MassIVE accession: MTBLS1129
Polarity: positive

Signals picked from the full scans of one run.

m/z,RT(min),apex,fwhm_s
847.709,3.56,1.2e4,2
679.176,3.56,1.0e4,2
686.163,3.56,8.6e3,2
177.953,3.56,6.9e3,13
686.360,3.56,6.9e3,2
686.563,3.56,5.5e3,2
685.958,3.56,4.3e3,2
857.445,3.56,4.0e3,2
857.695,3.56,4.0e3,2
648.765,3.56,6.8e3,2
779.401,3.57,5.2e3,2
231.907,3.57,8.2e3,3
199.188,3.57,5.0e3,65
123.040,3.58,1.5e4,272
236.999,3.58,6.4e3,7
335.119,3.58,4.7e3,2
761.580,3.58,3.7e3,3
695.881,3.60,8.8e3,2
476.905,3.60,6.0e3,2
714.852,3.60,4.6e3,2
706.870,3.60,4.2e3,2
236.164,3.61,6.0e3,5
716.385,3.61,4.1e3,3
607.551,3.61,1.3e4,2
607.303,3.61,1.1e4,3
809.399,3.61,6.0e3,2
149.060,3.62,1.6e4,3
217.104,3.62,5.4e3,3
874.417,3.62,5.3e3,3
295.048,3.62,5.2e3,2
861.430,3.63,1.9e4,3
656.063,3.63,1.1e4,2
525.055,3.63,9.9e3,2
525.254,3.63,7.7e3,3
199.130,3.63,7.1e3,1
525.452,3.63,4.5e3,2
874.738,3.63,4.3e3,1
363.214,3.63,3.8e3,2
655.811,3.63,7.5e3,2
312.152,3.63,6.3e3,2
